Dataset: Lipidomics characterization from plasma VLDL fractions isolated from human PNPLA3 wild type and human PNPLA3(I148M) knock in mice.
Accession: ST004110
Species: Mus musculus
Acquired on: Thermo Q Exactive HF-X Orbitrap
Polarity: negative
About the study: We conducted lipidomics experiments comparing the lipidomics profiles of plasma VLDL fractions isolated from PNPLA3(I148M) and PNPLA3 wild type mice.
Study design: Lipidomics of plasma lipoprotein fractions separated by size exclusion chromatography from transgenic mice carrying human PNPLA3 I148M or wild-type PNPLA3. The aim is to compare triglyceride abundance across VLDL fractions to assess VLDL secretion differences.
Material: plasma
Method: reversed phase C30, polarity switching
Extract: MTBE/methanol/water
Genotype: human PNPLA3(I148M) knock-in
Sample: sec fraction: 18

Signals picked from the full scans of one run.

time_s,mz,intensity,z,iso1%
766,602.8538,5.4e4,-,-
767,403.0931,8.2e4,-,-
767,218.0781,6.0e4,-,-
768,658.8198,8.0e4,-,-
768,315.0819,7.2e4,-,-
768,315.1035,7.1e4,-,-
768,576.8821,6.6e4,-,-
768,357.1526,5.7e4,-,-
769,870.5495,1.8e5,1,42
769,304.9145,8.2e4,-,-
769,483.4426,7.8e4,-,-
769,253.1449,7.4e4,-,-
769,306.9194,6.2e4,-,-
769,231.1100,6.0e4,-,-
769,844.9486,5.1e4,-,-
769,303.9144,5.0e4,-,-
770,249.1183,9.7e4,-,-
770,453.4317,7.0e4,-,-
770,200.9190,6.9e4,-,-
770,209.1543,6.8e4,-,-
770,311.0477,5.1e4,-,-
771,249.9638,1.3e5,-,-
771,285.9092,6.7e4,-,-
771,508.8937,5.9e4,-,-
772,486.9522,6.1e4,-,-
773,634.8813,6.0e4,-,-
774,602.8538,7.7e4,-,-
774,534.9317,6.0e4,-,-
775,814.6002,6.9e4,-,-
776,235.9192,6.7e4,-,-
778,249.9639,1.2e5,-,-
778,278.1110,8.8e4,-,-
779,582.8822,7.3e4,-,-
780,237.0757,8.0e4,-,-
780,764.5244,5.0e4,-,-
781,249.0232,1.8e5,-,-
781,248.7298,1.3e5,-,-
781,248.8303,1.1e5,-,-
781,231.0485,6.0e4,-,-
782,654.8259,1.4e5,-,-
782,262.9896,7.2e4,-,-
783,352.8541,8.1e4,-,-
784,249.9638,1.2e5,-,-
784,339.9045,1.1e5,-,-
784,384.9484,7.3e4,-,-
785,224.9455,1.3e5,-,-
785,642.8066,7.4e4,-,-
785,303.9139,7.0e4,-,-
786,258.9167,6.3e4,-,-
787,396.8916,1.6e5,-,-
787,652.8291,1.2e5,-,-
787,248.9307,9.3e4,-,-
787,357.1531,6.9e4,-,-
788,317.0968,1.1e5,-,-
788,287.0695,1.0e5,-,-
788,342.0533,8.1e4,-,-
788,756.9453,6.3e4,-,-
789,624.8593,1.2e5,-,-
789,290.1195,1.1e5,-,-
789,602.8543,9.8e4,-,-
789,1069.5550,8.7e4,-,-
789,344.0910,8.4e4,-,-
789,245.9890,7.9e4,-,-
789,327.0927,7.1e4,-,-
789,471.9429,6.0e4,-,-
789,574.8851,2.1e5,-,-
789,359.1083,2.0e5,-,-
789,212.9789,2.0e5,-,-
789,814.6006,1.9e5,-,-
789,369.1031,1.6e5,-,-
789,500.9065,1.3e5,-,-
789,590.8980,1.2e5,-,-
789,838.9487,1.1e5,-,-
789,576.8825,1.1e5,-,-
789,486.9525,9.9e4,-,-
789,372.1270,9.7e4,-,-
789,844.9491,9.7e4,-,-
789,467.4475,9.1e4,-,-
789,508.8943,8.8e4,-,-
789,209.1542,8.2e4,-,-
789,490.8590,7.9e4,-,-
789,794.6343,7.9e4,-,-
789,574.8193,6.7e4,-,-
789,429.1356,6.2e4,-,-
789,471.1461,5.7e4,-,-
790,267.0681,1.6e5,-,-
790,770.9617,1.2e5,-,-
790,688.9583,1.2e5,-,-
790,492.8564,1.1e5,-,-
790,494.8529,1.1e5,-,-
790,881.6206,9.9e4,-,-
790,534.9317,9.2e4,-,-
790,315.0818,9.2e4,-,-
790,522.9104,9.1e4,-,-
790,218.0780,9.1e4,-,-
790,456.8981,8.5e4,-,-
790,341.1084,8.2e4,-,-
790,230.0975,8.2e4,-,-
790,508.8698,7.2e4,-,-
790,294.1793,6.0e4,-,-
790,570.8252,5.7e4,-,-
791,244.1136,1.8e5,-,-
791,787.5769,1.8e5,1,42
791,885.5511,1.7e5,1,66
791,540.8581,1.6e5,-,-
791,472.9364,1.5e5,-,-
791,414.1247,1.4e5,-,-
791,455.1516,1.3e5,-,-
791,386.1298,1.3e5,-,-
791,927.5642,1.2e5,1,60
791,995.5509,8.9e4,-,-
791,540.9242,7.9e4,-,-
791,638.8138,6.9e4,-,-
791,385.1344,6.2e4,-,-
791,262.0752,6.2e4,-,-
792,552.8776,2.0e5,-,-
792,299.0979,1.8e5,-,-
792,482.9578,1.8e5,-,-
792,554.8743,1.7e5,-,-
792,536.8642,1.6e5,-,-
792,1001.5679,1.3e5,-,-
792,793.6304,1.2e5,-,-
792,455.4113,1.0e5,-,-
792,458.8950,9.3e4,-,-
792,772.9590,9.0e4,-,-
792,460.8921,8.8e4,-,-
792,586.8378,8.2e4,-,-
792,527.4666,7.9e4,-,-
792,548.8828,7.7e4,-,-
792,232.9319,7.4e4,-,-
792,216.1178,7.3e4,-,-
792,855.5640,6.5e4,-,-
792,424.9340,5.8e4,-,-
793,538.8613,2.0e5,-,-
793,813.5988,1.9e5,-,-
793,506.8971,1.9e5,-,-
793,550.8805,1.6e5,-,-
793,443.1516,1.4e5,-,-
793,287.0985,1.3e5,-,-
793,514.9215,1.3e5,-,-
793,457.1673,1.2e5,-,-
793,552.9424,1.1e5,-,-
793,208.0725,9.9e4,-,-
793,249.9634,8.9e4,-,-
793,777.6354,8.1e4,-,-
794,367.1352,1.5e5,-,-
794,484.9549,1.5e5,-,-
794,568.8929,1.5e5,-,-
794,481.4635,8.4e4,-,-
794,505.9035,7.2e4,-,-
794,415.1576,5.9e4,-,-
794,325.1846,5.8e4,-,-
795,828.5779,2.0e5,1,57
795,880.6177,1.4e5,-,-
795,300.0816,1.0e5,-,-
795,548.9487,9.5e4,-,-
795,795.5926,9.1e4,-,-
795,466.9449,8.9e4,-,-
795,480.9603,8.5e4,-,-
795,301.1150,7.6e4,-,-
795,384.0840,6.0e4,-,-
796,538.9266,1.5e5,-,-
796,550.9453,1.1e5,-,-
796,582.9090,1.0e5,-,-
796,598.9226,8.3e4,-,-
796,397.3690,7.6e4,-,-
796,399.1502,7.1e4,-,-
796,400.1089,6.0e4,-,-
797,248.9366,1.4e5,-,-
797,690.9562,7.7e4,-,-
797,542.8550,7.4e4,-,-
797,556.8716,6.1e4,-,-
797,247.7943,8.4e4,-,-
798,249.9638,1.6e5,-,-
798,355.0876,1.5e5,-,-
798,315.1034,7.2e4,-,-
798,428.1016,6.6e4,-,-
799,726.6460,9.6e4,-,-
799,236.1057,5.3e4,-,-
801,616.8708,8.0e4,-,-
801,329.1585,5.5e4,-,-
801,376.0681,5.1e4,-,-
802,656.8231,1.4e5,-,-
802,719.5871,8.3e4,-,-
802,212.9650,5.7e4,-,-
803,735.5828,8.0e4,-,-
805,285.9093,9.2e4,-,-
805,498.7853,6.1e4,-,-
805,202.9179,6.0e4,-,-
806,249.2144,8.4e4,-,-
806,642.8075,7.3e4,-,-
806,210.8839,5.6e4,-,-
806,758.9435,4.8e4,-,-
807,762.6034,5.9e4,-,-
807,342.0531,5.5e4,-,-
808,249.9636,1.4e5,-,-
808,610.8428,9.9e4,-,-
808,425.4005,8.7e4,-,-
808,358.0866,6.7e4,-,-
809,247.9835,7.4e4,-,-
811,708.5470,1.2e5,-,-
811,218.0781,6.3e4,-,-
812,224.9398,1.2e5,-,-
812,230.0414,9.7e4,-,-
812,467.4476,7.9e4,-,-
812,554.9391,7.0e4,-,-
812,259.9360,6.8e4,-,-
813,280.0900,9.8e4,-,-
813,303.9141,9.7e4,-,-
813,225.8969,9.7e4,-,-
813,235.9192,7.4e4,-,-
813,602.8536,6.0e4,-,-
813,357.1529,5.1e4,-,-
813,777.5413,6.2e4,-,-
813,636.8776,5.4e4,-,-
814,249.9635,1.0e5,-,-
814,278.1110,8.3e4,-,-
814,248.7308,7.7e4,-,-
814,414.1248,7.0e4,-,-
816,202.9177,6.9e4,-,-
817,209.1541,5.8e4,-,-
817,456.8980,4.9e4,-,-
817,212.9648,4.8e4,-,-
818,224.9435,1.0e5,-,-
818,735.5826,7.9e4,-,-
818,411.3851,7.6e4,-,-
819,231.1102,6.7e4,-,-
820,350.8677,1.9e5,-,-
820,500.9066,6.6e4,-,-
821,838.9484,1.2e5,-,-
821,232.9319,9.7e4,-,-
821,731.6231,6.6e4,-,-
821,376.0677,5.6e4,-,-
822,610.8429,6.7e4,-,-
822,484.9549,6.5e4,-,-
822,357.1531,6.5e4,-,-
823,249.9639,1.0e5,-,-
823,455.4113,8.2e4,-,-
826,242.1765,8.7e4,-,-
826,315.0819,7.3e4,-,-
827,278.1110,5.8e4,-,-
828,731.6226,6.3e4,-,-
829,248.8292,1.0e5,-,-
829,362.9415,8.8e4,-,-
829,552.9420,7.2e4,-,-
829,262.9896,6.8e4,-,-
829,590.8983,6.3e4,-,-
829,301.5248,6.2e4,-,-
829,762.6027,6.0e4,-,-
829,260.9160,5.1e4,-,-
830,224.9395,1.3e5,-,-
830,259.9359,9.2e4,-,-
830,314.9093,8.7e4,-,-
830,245.9890,6.2e4,-,-
830,227.0280,5.1e4,-,-
831,218.0780,6.8e4,-,-
831,239.9029,5.9e4,-,-
832,757.6472,1.8e5,1,56
832,250.1607,1.1e5,-,-
833,346.9974,8.0e4,-,-
833,235.9192,7.1e4,-,-
833,770.9613,6.8e4,-,-
833,216.1177,6.3e4,-,-
834,207.9309,1.5e5,-,-
834,825.6346,9.2e4,-,-
834,231.1103,5.4e4,-,-
835,249.9639,1.0e5,-,-
835,372.1273,7.5e4,-,-
835,690.9551,5.7e4,-,-
835,602.8534,5.3e4,-,-
836,304.9144,8.8e4,-,-
836,357.1153,8.6e4,-,-
836,582.8820,8.2e4,-,-
837,799.6105,6.6e4,-,-
837,458.8937,4.8e4,-,-
838,245.9889,7.5e4,-,-
838,218.0782,6.9e4,-,-
839,455.1518,5.4e4,-,-
840,227.0280,5.9e4,-,-
840,467.9483,5.8e4,-,-
840,413.0907,5.7e4,-,-
841,249.9639,1.4e5,-,-
841,248.7298,1.2e5,-,-
841,290.1194,7.4e4,-,-
841,315.0819,6.8e4,-,-
841,701.5850,6.5e4,-,-
841,372.9018,6.0e4,-,-
842,778.5616,1.1e5,-,-
842,259.9359,6.3e4,-,-
844,770.9616,7.1e4,-,-
844,209.1543,7.1e4,-,-
844,376.0679,6.2e4,-,-
844,425.4004,1.1e5,-,-
844,550.9449,9.2e4,-,-
844,640.8101,8.3e4,-,-
844,536.8637,7.8e4,-,-
844,414.1244,7.8e4,-,-
844,481.4636,7.6e4,-,-
844,652.8286,6.8e4,-,-
845,202.9179,7.6e4,-,-
845,249.1207,6.3e4,-,-
846,624.8595,8.1e4,-,-
847,280.0899,8.7e4,-,-
848,872.5646,7.8e4,-,-
848,719.5874,7.6e4,-,-
849,562.8746,1.7e5,-,-
849,507.2075,6.9e4,-,-
849,218.0781,6.6e4,-,-
849,288.9365,6.2e4,-,-
849,514.9209,5.6e4,-,-
850,231.0484,7.2e4,-,-
850,219.0983,7.1e4,-,-
850,602.8539,6.0e4,-,-
851,362.9414,6.6e4,-,-
852,300.0814,6.4e4,-,-
852,701.5846,7.4e4,-,-
852,231.1102,7.3e4,-,-
853,414.1243,7.6e4,-,-
854,790.5407,1.2e5,-,-
854,690.9555,6.9e4,-,-
855,249.0145,9.5e4,-,-
857,304.9144,7.7e4,-,-
858,248.8306,1.0e5,-,-
859,224.9421,1.4e5,-,-
859,362.9416,9.4e4,-,-
859,292.0904,5.8e4,-,-
860,756.9456,9.0e4,-,-
860,830.5918,7.8e4,-,-
860,458.8952,7.7e4,-,-
860,278.1111,6.5e4,-,-
861,237.0757,8.6e4,-,-
861,315.0819,8.4e4,-,-
861,634.8820,6.6e4,-,-
862,212.9106,2.1e5,-,-
862,248.8266,1.0e5,-,-
862,228.9053,7.2e4,-,-
862,466.9447,7.2e4,-,-
862,247.9834,6.0e4,-,-
863,248.9374,1.3e5,-,-
863,357.1529,6.3e4,-,-
864,411.3850,8.3e4,-,-
864,300.0816,6.9e4,-,-
864,573.8916,6.8e4,-,-
865,688.9584,8.5e4,-,-
865,581.5276,7.7e4,-,-
865,472.9361,7.0e4,-,-
865,649.5147,6.5e4,-,-
865,922.5800,5.6e4,-,-
866,248.8310,8.8e4,-,-
866,484.9550,8.0e4,-,-
867,616.8703,6.5e4,-,-
867,203.0600,5.9e4,-,-
867,249.0101,1.3e5,-,-
867,735.5823,9.0e4,-,-
867,455.1516,7.5e4,-,-
867,602.8539,6.9e4,-,-
867,457.1672,6.1e4,-,-
867,219.0984,5.9e4,-,-
867,495.4793,4.8e4,-,-
868,624.8601,9.8e4,-,-
868,287.0988,9.4e4,-,-
868,554.8738,9.3e4,-,-
868,355.0873,9.2e4,-,-
868,413.0908,6.3e4,-,-
868,571.8940,5.6e4,-,-
869,770.9617,9.4e4,-,-
869,642.8075,7.0e4,-,-
869,278.1110,6.3e4,-,-
870,249.9639,1.8e5,-,-
870,1044.8581,1.5e5,-,-
870,317.0967,9.2e4,-,-
870,369.1031,9.1e4,-,-
870,218.0780,8.3e4,-,-
870,640.6264,8.3e4,-,-
871,1110.8790,9.2e4,-,-
871,701.5855,7.5e4,-,-
871,621.8680,5.3e4,-,-
872,396.8914,1.5e5,-,-
872,455.4116,8.6e4,-,-
872,514.9214,7.4e4,-,-
872,294.1795,6.1e4,-,-
872,313.0468,5.9e4,-,-
873,245.9889,8.7e4,-,-
873,499.4360,5.4e4,-,-
874,482.9578,1.1e5,-,-
874,507.2076,9.5e4,-,-
874,358.0865,7.7e4,-,-
874,456.8978,6.4e4,-,-
874,440.8895,5.7e4,-,-
874,550.9449,8.3e4,-,-
874,216.1177,6.4e4,-,-
875,357.1531,7.1e4,-,-
875,455.1515,6.0e4,-,-
875,292.0899,5.7e4,-,-
876,898.5814,9.5e4,-,-
876,386.1299,7.4e4,-,-
876,231.0484,7.1e4,-,-
876,344.0910,6.3e4,-,-
876,540.9240,6.3e4,-,-
877,248.7303,1.2e5,-,-
